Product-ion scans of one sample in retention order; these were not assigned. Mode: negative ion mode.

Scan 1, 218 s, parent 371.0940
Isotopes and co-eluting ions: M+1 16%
major: 207.0467, 264.0446, 371.0919. minor: 101.0050, 119.0496, 163.0437, 206.0471, 247.0409, 263.0477.

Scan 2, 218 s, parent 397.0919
major: 119.0526, 207.0467, 264.0446, 371.1001. minor: 101.0065, 163.0365, 247.0342, 372.0996, 397.0954.

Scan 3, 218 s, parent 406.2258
major: 80.9633, 119.0511, 120.0543, 121.9897, 140.9767, 145.0278, 146.0364, 163.0383, 193.9722, 197.0174, 198.0305, 207.0467, 237.2198, 241.0157, 242.0158, 280.2740, 298.0030, 298.0200, 299.0056, 299.0178, 324.2493, 369.9830, 370.9918, 406.2250. minor: 76.9667, 123.9467, 164.0392, 181.0517, 191.9676, 223.0064, 224.0021, 243.0048, 246.9790, 255.2328, 280.2528, 352.0828.

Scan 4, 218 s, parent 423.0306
major: 44.0150, 146.0296, 181.0498, 224.0063, 237.2219, 241.0178, 261.0529, 280.2599, 291.0772, 298.0103, 324.2569, 363.1070, 387.0543, 387.0764, 405.0534, 406.0495, 406.2222, 407.0779.

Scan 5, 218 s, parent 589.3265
major: 72.9417, 87.9715, 89.9662, 91.9670, 125.9477, 140.9717, 142.9691, 195.9636, 197.9672, 356.9721, 357.9710, 358.9686, 383.4689, 406.0608, 407.0553, 409.9691, 409.9947, 410.9598, 411.9716, 412.9819, 436.4647, 437.4663, 462.9793.

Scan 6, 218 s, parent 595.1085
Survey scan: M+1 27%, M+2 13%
major: 595.1104. minor: 94.9212, 140.9750, 181.0498, 193.9761, 195.9734, 207.0487, 301.9821, 387.0515, 388.0031, 407.9970, 413.0276, 413.0533, 577.0782, 577.0985.

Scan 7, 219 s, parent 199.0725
major: 119.0526, 134.0355, 135.0492. minor: 72.9957, 74.0185, 74.0269, 77.0395, 92.9276, 93.0347, 105.0353, 106.0458, 107.0523, 117.0299, 133.0353, 162.8374, 163.0383, 163.0526, 181.0479.

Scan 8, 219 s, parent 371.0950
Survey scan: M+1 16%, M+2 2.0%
major: 207.0467, 264.0423, 371.0919. minor: 101.0036, 119.0511, 163.0455, 247.0365, 265.0456.

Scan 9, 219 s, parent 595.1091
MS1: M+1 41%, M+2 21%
major: 321.0741, 595.1138. minor: 140.9750, 195.9754, 207.0386, 223.0064, 301.9772, 302.9767, 303.9828, 405.0562, 405.0704, 406.0495, 413.0418, 435.2385, 457.1054, 457.1324, 559.3833, 577.0715, 577.1052.

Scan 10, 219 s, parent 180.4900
major: 72.9944, 107.0537, 119.0541, 134.0386, 135.0459. minor: 45.0002, 74.0051, 77.0406, 93.0346, 105.0352, 106.0486, 117.0343, 133.0319, 163.0453.

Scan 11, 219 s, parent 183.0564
major: 119.0495, 134.0370, 135.0459. minor: 72.9920, 74.9960, 105.0280, 106.0384, 107.0552, 116.0302, 117.0206, 120.0466, 121.0602, 123.0472, 133.0287, 133.0384, 136.0421, 137.0569, 163.0435, 181.0553.

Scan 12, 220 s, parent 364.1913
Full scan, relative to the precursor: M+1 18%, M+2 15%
major: 130.0858, 197.1277, 211.0753, 223.0692, 235.0754, 253.0844, 269.0869, 284.2279, 285.0695, 297.0745, 328.2234. minor: 72.9908, 181.0535, 181.9394, 207.0749, 223.0838, 224.0818, 227.0723, 241.0831, 251.0677, 269.0661, 315.0770.

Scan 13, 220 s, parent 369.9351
major: 119.0525, 206.0510, 263.0498. minor: 100.0076, 163.0381, 207.0445, 246.0412, 264.0398.

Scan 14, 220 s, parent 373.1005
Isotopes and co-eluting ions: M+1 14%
major: 206.0470, 263.0521, 266.0529, 370.0935, 373.1002. minor: 100.0062, 101.0036, 119.0510, 120.0512, 163.0453, 164.0444, 164.0516, 200.1438, 207.0466, 208.0506, 209.0551, 248.0422, 264.0398, 265.0500, 371.0836.

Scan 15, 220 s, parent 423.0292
major: 101.0375, 127.0476, 145.0294, 163.0346, 181.0440, 207.0486, 261.0504, 279.0637, 291.0722, 333.0781, 363.0933, 373.0866, 373.1083, 387.0595, 387.0734, 405.0616, 423.0247.

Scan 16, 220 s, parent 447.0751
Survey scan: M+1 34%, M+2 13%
major: 145.0277, 281.0082, 359.0642, 387.0485, 447.0727. minor: 59.0117, 70.9430, 119.0433, 163.0489, 181.0478, 197.9730, 223.0083, 237.0227, 241.0155, 247.0716, 282.0149, 291.0530, 291.0674, 315.0770, 343.0503, 369.0508, 388.0582, 405.0503, 405.0701.

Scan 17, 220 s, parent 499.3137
major: 70.9453, 72.9488, 87.9702, 89.9701, 123.9529, 125.9523, 127.0460, 140.9783, 142.9689, 144.9719, 145.0277, 178.9458, 180.9438, 193.9779, 195.9733, 197.9710, 222.9957, 241.0896, 248.9791, 250.9675, 281.0059, 281.0177, 301.9868, 303.9826, 304.9756, 354.9861, 356.9612, 358.9817, 387.0513, 407.9598, 409.9745, 415.9652, 425.2965, 425.3139, 447.0697, 469.2982.

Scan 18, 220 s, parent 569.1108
major: 181.0459, 195.9772, 387.0457, 405.0616, 569.1124. minor: 140.9749, 142.9689, 163.0364, 246.9767, 250.9719, 299.9805, 300.9767, 301.9794, 302.9790, 354.9861, 355.9875, 387.0595, 409.9688, 447.0697, 449.0208, 460.9857, 469.2830, 499.2924, 499.3112, 550.9933.

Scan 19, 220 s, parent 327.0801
major: 70.9453, 87.9715, 119.0541, 123.9497, 131.0379, 132.0468, 135.0459, 140.9749, 151.0229, 154.0512, 163.0399. minor: 72.9428, 74.0232, 92.9262, 94.9266, 101.0050, 108.9139, 151.0315, 166.0283, 181.0440, 207.0385.

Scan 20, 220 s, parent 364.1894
major: 103.0530, 130.0714, 130.0890, 151.0194, 163.0381, 185.1585, 185.1700, 197.1317, 203.0766, 216.1478, 284.2327, 284.2469, 327.1907, 328.2158, 334.1611, 364.1892.

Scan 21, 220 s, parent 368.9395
major: 78.9567, 96.9691, 119.0449, 130.0842, 144.8620, 163.0381, 181.0459, 206.0470, 207.0466, 216.1395, 263.0475, 279.0707, 284.2516, 309.0799, 328.2184, 328.2387.

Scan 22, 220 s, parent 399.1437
major: 73.0412, 74.0244, 99.0544, 130.0858, 163.0381, 194.1169, 206.0550, 242.1818, 248.1218, 255.0890, 263.0270, 294.1006, 298.2551, 338.1026, 355.1582, 355.2668, 370.0800.

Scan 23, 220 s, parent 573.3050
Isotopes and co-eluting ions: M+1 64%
major: 195.9753, 242.1861, 305.9702.

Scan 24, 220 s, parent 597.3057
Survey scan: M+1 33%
major: 152.9961, 195.9871, 197.9750, 299.9781, 301.9819, 302.9741, 304.9731, 354.9729, 409.9916, 417.2329, 464.9675, 466.9754, 505.2379, 505.2663, 523.2629, 553.1591, 579.3010.

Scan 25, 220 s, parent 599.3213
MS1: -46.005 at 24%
major: 152.9978, 301.9794, 304.9731, 564.2555, 597.1100, 597.3023, 599.3233. minor: 144.9651, 195.9812, 222.9957, 248.9769, 302.9765, 303.9605, 319.1180, 464.9705, 505.2663, 507.2581, 519.9767, 597.4260.

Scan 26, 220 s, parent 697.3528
major: 697.3609. minor: 115.0409, 394.3112, 409.9716, 410.6519, 411.9656, 413.0644, 419.2358, 419.2559, 428.9875, 463.9803, 492.5835, 493.4789, 518.9807, 564.2321, 564.2655, 581.2981, 582.3217, 597.2921, 599.3095, 661.3552, 679.3633.

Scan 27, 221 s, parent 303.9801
major: 72.9405, 87.9729, 89.9702, 92.0250, 94.9240, 101.0065, 107.0538, 108.9170, 119.0465, 125.9462, 130.0860, 135.0314, 136.0358, 143.1153, 144.8689, 161.9708, 268.0095, 268.0831.

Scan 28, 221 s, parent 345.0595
major: 74.0245, 89.9702, 94.9254, 111.0493, 125.0725, 163.0455, 183.1508, 195.1463, 235.1403, 252.1690, 267.0213, 284.1525, 284.1690, 296.1625.

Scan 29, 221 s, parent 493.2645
major: 42.9992, 130.0908, 142.9742, 163.0419, 181.0480, 188.1149, 193.9781, 197.9712, 232.1056, 246.9769, 250.9789, 252.9819, 255.0893, 256.1879, 258.1009, 258.1122, 276.0909, 282.1191, 285.0082, 285.0201, 303.9707, 307.9622, 311.0225, 311.1365, 344.1812, 356.1020, 356.1205, 449.1166, 450.1267, 457.0455, 457.2708, 463.2396, 463.2577, 474.9439, 475.2655, 493.2704.

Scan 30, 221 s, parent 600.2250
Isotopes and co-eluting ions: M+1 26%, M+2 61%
major: 564.2429. minor: 181.0480, 257.0928, 258.1032, 260.0732, 319.0983, 447.1594, 447.1772, 493.2579, 562.4719, 565.2379, 565.2680.

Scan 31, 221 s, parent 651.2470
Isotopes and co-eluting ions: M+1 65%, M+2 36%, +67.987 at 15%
major: 126.0235, 260.0709, 319.1133, 403.1470, 403.1752, 428.1474, 460.1871, 534.2003, 564.2462, 565.2379, 600.3323, 651.2480.

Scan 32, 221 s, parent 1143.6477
major: 1143.6489. minor: 94.9254, 144.9687, 403.1583, 564.2495, 601.2175, 651.2265, 651.2408, 876.7137, 894.2666.

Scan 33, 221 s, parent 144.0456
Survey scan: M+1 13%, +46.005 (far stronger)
major: 144.0464.

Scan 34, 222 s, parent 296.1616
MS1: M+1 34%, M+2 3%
major: 41.9971, 107.0568, 125.0709, 130.0876, 141.1003, 164.0572, 232.1356, 279.0499, 293.1282.

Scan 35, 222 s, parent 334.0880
major: 87.9742, 111.0582, 125.0725, 143.0481, 164.0626, 183.1432, 195.1522, 234.1524, 235.1447, 252.1668, 284.1525, 296.1552. minor: 74.0233, 123.0458, 125.9478, 144.8672, 152.1129, 157.0674, 164.0518, 165.1371, 169.0604, 186.1198, 222.1533, 223.1450, 235.1597, 237.1376, 237.1614, 240.1679, 294.1516.

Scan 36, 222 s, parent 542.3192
major: 498.2857. minor: 70.9430, 108.9155, 123.9483, 140.9718, 142.9675, 186.0929, 193.9723, 195.9716, 195.9854, 197.9614, 246.9880, 248.9861, 250.9678, 301.9578, 301.9749, 303.9682, 352.9774, 356.9855, 367.2018, 407.9830, 409.9807, 411.2449, 454.2920, 499.2805.

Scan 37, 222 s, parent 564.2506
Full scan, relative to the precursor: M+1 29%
major: 564.2429. minor: 116.0712, 126.0235, 127.0509, 141.0686, 155.0453, 174.0534, 189.0701, 212.0709, 213.1015, 214.0872, 227.1064, 244.1255, 257.0906, 259.1472, 260.0732, 274.1192, 275.1274, 318.1126, 319.1083, 330.1844, 336.1371, 374.1626, 374.1816, 391.1872, 447.1624, 448.1732, 498.2825, 498.3045, 520.2529, 522.2290, 562.4719.

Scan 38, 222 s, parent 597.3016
major: 564.2395, 597.2927. minor: 116.0682, 126.0156, 127.0509, 152.9876, 152.9980, 189.0720, 195.9775, 197.9673, 212.0628, 213.0994, 227.0958, 244.1234, 257.1019, 260.0686, 275.1158, 294.1347, 300.9795, 301.9798, 302.9720, 303.9682, 319.1008, 320.1232, 330.1870, 336.1320, 336.1474, 337.1194, 391.1789, 411.9804, 427.6591, 437.2608, 447.1653, 565.2212, 565.2413, 565.2780.

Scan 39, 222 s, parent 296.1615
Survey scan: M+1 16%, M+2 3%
major: 41.9953, 42.0026, 42.9974, 58.0293, 125.0709, 133.0077, 133.0190, 143.1152, 164.0463, 164.0625, 234.1544, 252.1778.

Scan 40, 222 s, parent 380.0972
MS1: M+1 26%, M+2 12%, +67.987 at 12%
major: 42.9992, 87.9715, 123.9514, 130.0827, 134.0566, 140.9767, 154.0303, 162.0297, 193.9839, 199.1790, 207.0447, 210.0682, 228.1642, 268.0899, 273.0429, 296.0922, 314.0978, 314.1127, 344.1132.

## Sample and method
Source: Homo sapiens
Instrument: ABI Sciex 6600 TripleTOF
Strain: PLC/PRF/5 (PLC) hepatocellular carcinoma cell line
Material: Cultured cells
Genotype: wild type
Sample: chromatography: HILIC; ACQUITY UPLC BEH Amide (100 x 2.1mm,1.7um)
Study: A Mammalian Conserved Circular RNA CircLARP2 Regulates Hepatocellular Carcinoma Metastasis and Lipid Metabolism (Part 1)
